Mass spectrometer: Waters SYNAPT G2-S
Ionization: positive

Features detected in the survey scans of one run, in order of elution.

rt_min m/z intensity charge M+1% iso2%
4.24 585.287 2.8e3 - - -
4.24 124.025 1.8e3 - - -
4.24 695.423 1.8e3 - - -
4.24 551.351 1.6e3 - - -
4.24 599.333 1.5e3 - - -
4.24 454.218 1.3e3 - - -
4.24 672.396 1.3e3 - - -
4.24 351.193 9.9e2 - - -
4.24 400.255 9.9e2 - - -
4.24 951.470 9.8e2 - - -
4.25 280.096 2.4e3 - - -
4.25 304.461 1.6e3 - - -
4.25 599.267 1.4e3 - - -
4.25 627.296 1.4e3 - - -
4.25 248.237 1.4e3 - - -
4.25 304.908 1.4e3 - - -
4.25 617.147 1.4e3 - - -
4.25 753.475 1.3e3 - - -
4.25 338.260 1.3e3 - - -
4.25 454.210 1.2e3 - - -
4.25 304.437 1.2e3 - - -
4.25 102.092 1.2e3 - - -
4.25 705.350 1.1e3 - - -
4.27 213.241 3.5e3 - - -
4.27 355.287 2.3e3 - - -
4.27 304.477 1.6e3 - - -
4.27 578.341 1.4e3 - - -
4.27 664.458 1.3e3 - - -
4.27 333.019 1.1e3 - - -
4.27 907.451 9.7e2 - - -
4.29 715.158 4.9e3 - - -
4.29 196.878 4.4e3 - - -
4.29 170.033 2.1e3 - - -
4.29 304.748 1.8e3 - - -
4.29 376.356 1.7e3 - - -
4.29 304.839 1.6e3 - - -
4.29 177.128 1.5e3 - - -
4.29 302.284 1.5e3 - - -
4.29 649.310 1.3e3 - - -
4.29 547.340 1.3e3 - - -
4.29 621.365 1.2e3 - - -
4.29 537.346 1.2e3 - - -
4.29 152.022 1.2e3 - - -
4.29 214.850 1.1e3 - - -
4.29 325.189 1.1e3 - - -
4.29 447.292 1.1e3 - - -
4.29 311.294 1.0e3 - - -
4.29 533.338 9.8e2 - - -
4.31 332.379 1.6e3 - - -
4.31 567.329 1.3e3 - - -
4.31 705.501 1.2e3 - - -
4.31 332.297 1.2e3 - - -
4.31 363.307 1.1e3 - - -
4.31 243.182 9.8e2 - - -
4.31 346.346 8.7e2 - - -
4.32 459.281 1.9e3 - - -
4.32 304.679 1.5e3 - - -
4.32 584.354 1.5e3 - - -
4.32 379.135 1.4e3 - - -
4.32 347.182 1.1e3 - - -
4.32 449.290 1.1e3 - - -
4.32 165.132 1.0e3 - - -
4.32 157.171 1.0e3 - - -
4.32 595.359 1.0e3 - - -
4.34 509.285 6.3e3 1 35 -
4.34 304.326 5.0e3 - - -
4.34 437.317 2.8e3 - - -
4.34 304.511 2.3e3 - - -
4.34 383.249 1.8e3 - - -
4.34 760.228 1.7e3 - - -
4.34 555.310 1.6e3 - - -
4.34 643.291 1.5e3 - - -
4.34 561.261 1.4e3 - - -
4.34 304.667 1.3e3 - - -
4.34 737.365 1.2e3 - - -
4.34 560.328 1.2e3 - - -
4.34 999.687 1.0e3 - - -
4.34 655.379 9.3e2 - - -
4.34 198.050 8.9e2 - - -
4.36 409.182 6.5e3 - - -
4.36 585.355 2.0e3 - - -
4.36 650.395 1.7e3 - - -
4.36 338.341 1.4e3 - - -
4.36 639.341 1.3e3 - - -
4.36 606.363 1.3e3 - - -
4.36 731.341 1.3e3 - - -
4.36 374.326 1.3e3 - - -
4.36 332.601 1.2e3 - - -
4.36 722.502 1.2e3 - - -
4.36 957.502 8.5e2 - - -
4.36 120.983 7.5e2 - - -
4.37 453.208 4.9e3 - - -
4.37 467.249 4.1e3 - - -
4.37 485.356 3.7e3 - - -
4.37 1098.235 3.2e3 1 41 -
4.37 1117.316 2.3e3 - - -
4.37 233.079 2.2e3 - - -
4.37 616.291 2.0e3 - - -
4.37 564.358 2.0e3 - - -
4.37 304.554 1.8e3 - - -
